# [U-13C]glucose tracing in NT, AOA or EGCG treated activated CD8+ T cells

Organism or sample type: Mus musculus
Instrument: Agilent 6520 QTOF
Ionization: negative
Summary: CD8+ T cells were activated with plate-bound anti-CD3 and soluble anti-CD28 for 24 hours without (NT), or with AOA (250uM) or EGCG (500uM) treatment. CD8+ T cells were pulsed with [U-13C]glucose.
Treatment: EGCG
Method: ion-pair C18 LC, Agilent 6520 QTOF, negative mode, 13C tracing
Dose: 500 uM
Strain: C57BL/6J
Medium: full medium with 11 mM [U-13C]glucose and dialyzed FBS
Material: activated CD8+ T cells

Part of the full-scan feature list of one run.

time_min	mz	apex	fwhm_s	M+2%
6.60	681.110	1.4e3	3	84
6.60	679.103	1.4e3	2	-
6.60	783.096	1.1e3	2	-
6.60	663.141	3.1e3	2	-
6.60	757.106	2.3e3	2	96
6.60	755.098	1.6e3	2	-
6.60	408.065	1.5e3	3	-
6.61	658.124	2.3e3	3	-
6.61	272.087	2.1e3	2	-
6.61	407.061	1.5e3	2	-
6.61	406.059	2.9e3	3	-
6.61	386.084	2.1e3	2	-
6.63	547.999	3.4e3	3	48
6.63	643.972	1.2e3	3	-
6.63	567.975	2.1e3	2	-
6.63	665.955	2.1e3	2	80
6.63	569.982	1.5e3	2	-
6.63	785.913	1.2e3	1	-
6.63	452.027	1.1e3	2	-
6.64	554.823	3.5e3	7	-
6.64	226.982	1.3e3	7	-
6.64	236.022	1.2e3	3	-
6.64	203.066	2.7e3	2	-
6.64	816.722	1.4e3	6	-
6.64	119.046	1.4e3	1	-
6.64	385.964	1.3e3	4	-
6.65	576.804	4.2e3	6	-
6.65	259.090	3.0e3	2	-
6.65	305.998	2.4e3	2	-
6.65	254.027	1.1e3	2	-
6.65	357.969	3.2e3	2	-
6.65	221.052	3.1e3	3	-
6.65	176.008	2.5e3	2	-
6.65	477.927	1.9e3	2	-
6.65	74.025	1.6e3	2	-
6.65	478.828	2.2e3	5	-
6.66	696.763	2.8e3	6	-
6.66	132.867	1.5e3	8	-
6.66	598.785	2.2e3	4	-
6.66	156.924	1.6e3	5	-
6.66	394.848	1.1e3	4	-
6.67	180.973	1.5e3	4	-
6.67	358.869	1.4e3	4	-
6.67	394.844	1.1e3	5	-
6.67	284.916	3.7e3	5	-
6.67	232.944	3.2e3	5	-
6.67	318.873	1.2e3	3	-
6.67	266.907	1.2e3	1	-
6.67	254.926	2.3e3	4	-
6.67	352.901	1.2e3	4	-
6.67	322.911	1.1e3	4	-
6.68	134.865	1.6e3	6	-
6.68	132.945	1.7e3	6	-
6.68	718.745	1.6e3	4	-
6.68	274.886	1.5e3	5	-
6.69	108.012	3.5e3	2	-
6.69	227.972	2.4e3	2	-
6.69	347.928	1.4e3	1	-
6.69	102.957	1.4e3	5	-
6.69	154.928	4.1e3	5	-
6.69	674.781	1.6e3	7	-
6.70	283.058	1.3e3	5	-
6.71	113.989	4.1e3	8	-
6.71	957.970	2.7e3	8	-
6.71	69.069	1.3e3	7	-
6.72	195.031	3.8e3	8	-
6.72	349.968	1.4e3	5	-
6.72	189.988	1.1e3	1	-
6.73	196.036	2.2e3	7	-
6.73	491.906	1.8e3	6	-
6.73	493.912	1.2e3	6	-
6.73	194.029	2.3e3	6	-
6.74	192.020	1.4e3	4	-
6.74	267.072	1.9e3	4	-
6.74	309.079	1.3e3	4	-
6.74	513.887	1.2e3	6	-
6.74	431.000	1.8e3	4	-
6.75	233.017	4.3e3	4	-
6.75	373.954	2.4e3	6	-
6.75	218.035	1.6e3	4	-
6.75	412.024	1.6e3	4	-
6.75	172.000	3.8e3	7	-
6.75	410.018	3.4e3	4	-
6.75	256.001	2.4e3	6	-
6.75	309.031	1.9e3	4	-
6.75	408.012	1.7e3	4	-
6.75	393.930	1.7e3	6	-
6.75	313.045	1.5e3	4	-
6.75	71.014	1.3e3	2	-
6.76	90.047	4.5e3	3	-
6.76	117.014	3.4e3	3	-
6.76	231.010	3.1e3	4	-
6.76	294.073	2.5e3	4	-
6.76	91.051	1.8e3	3	-
6.76	449.089	1.4e3	3	-
6.76	89.044	3.5e3	3	-
6.76	444.075	2.3e3	3	-
6.76	234.019	1.9e3	4	-
6.76	428.994	1.6e3	4	-
6.76	432.001	1.5e3	4	-
6.76	333.024	1.2e3	4	-
6.76	409.014	3.8e3	4	-
6.76	445.078	2.8e3	3	-
6.76	114.018	2.8e3	3	-
6.76	118.015	2.6e3	3	-
6.76	446.081	2.1e3	3	-
6.76	447.083	2.0e3	3	-
6.76	312.041	1.9e3	3	-
6.76	116.019	1.9e3	2	-
6.76	448.085	1.6e3	3	-
6.76	413.027	1.2e3	4	-
6.77	411.021	2.7e3	4	-
6.77	374.959	1.9e3	5	-
6.77	407.008	3.4e3	4	-
6.77	311.037	1.8e3	4	-
6.77	433.005	1.1e3	4	-
6.78	200.017	2.3e3	6	-
6.78	202.024	1.6e3	3	-
6.79	273.970	2.1e3	7	-
6.80	189.988	1.3e3	3	-
6.82	114.995	1.1e3	4	-
6.82	232.944	2.0e3	4	-
6.82	198.917	3.0e3	6	-
6.82	102.957	1.2e3	4	-
6.83	254.927	1.3e3	4	-
6.83	274.886	1.2e3	3	-
6.84	284.915	1.9e3	4	-
6.84	132.945	1.2e3	5	-
6.84	154.928	3.2e3	4	-
6.84	956.975	1.8e3	5	-
6.85	210.028	1.6e3	4	-
6.85	134.867	1.2e3	7	-
6.85	330.064	1.4e3	2	-
6.86	426.035	2.6e3	2	-
6.86	428.040	1.9e3	3	-
6.86	192.059	3.3e3	2	-
6.86	328.058	2.0e3	3	-
6.86	194.029	1.6e3	12	-
6.87	311.092	3.5e3	2	-
6.87	192.061	3.1e3	2	-
6.87	312.093	1.5e3	2	-
6.87	115.000	1.4e3	2	-
6.87	381.098	1.4e3	3	-
6.87	300.083	1.2e3	2	-
6.87	171.006	3.2e3	4	-
6.87	261.072	4.4e3	2	-
6.87	371.070	1.8e3	2	-
6.87	272.088	1.1e3	3	-
6.88	205.018	2.3e3	3	-
6.88	183.036	1.3e3	2	-
6.88	1034.991	3.5e3	14	-
6.88	553.030	2.2e3	2	-
6.88	101.071	1.3e3	2	-
6.89	181.038	3.8e3	2	-
6.89	233.077	3.3e3	2	-
6.89	148.069	2.7e3	2	-
6.89	109.040	2.7e3	2	-
6.89	329.086	1.7e3	1	-
6.89	504.939	1.7e3	3	-
6.89	649.214	1.5e3	2	-
6.89	250.058	1.4e3	3	-
6.89	248.053	4.0e3	3	-
6.89	601.121	2.6e3	2	-
6.89	149.074	1.9e3	2	-
6.89	195.033	2.6e3	10	-
6.90	617.128	4.4e3	1	-
6.90	665.222	2.0e3	1	-
6.90	295.049	1.9e3	1	-
6.90	574.190	1.6e3	1	-
6.90	544.174	1.5e3	9	-
6.91	1017.334	2.4e3	1	-
6.91	546.181	1.2e3	8	-
6.91	410.101	2.5e3	7	-
6.91	513.147	2.5e3	8	-
6.92	427.148	1.9e3	2	-
6.93	107.045	1.8e3	2	-
6.93	105.039	1.4e3	2	-
6.98	412.115	4.1e3	7	-
6.98	409.104	1.8e3	7	-
6.98	248.057	1.1e3	3	-
7.00	1017.332	2.9e3	4	33
7.00	247.055	1.9e3	6	-
7.01	114.018	3.3e3	3	-
7.01	651.206	1.7e3	2	-
7.02	285.081	2.6e3	2	-
7.02	251.060	1.3e3	2	-
7.02	545.169	1.2e3	3	-
7.02	617.128	4.3e3	2	15
7.02	511.088	1.1e3	1	-
7.03	199.033	3.2e3	3	-
7.03	877.210	1.5e3	2	-
7.03	174.016	1.2e3	11	-
7.03	251.002	2.6e3	3	-
7.04	367.061	2.1e3	4	-
7.04	591.246	1.3e3	2	-
7.04	341.107	1.5e3	5	-
7.04	388.147	4.4e3	3	-
7.04	247.059	1.3e3	2	-
7.04	341.110	1.2e3	3	-
7.05	605.193	1.5e3	3	-
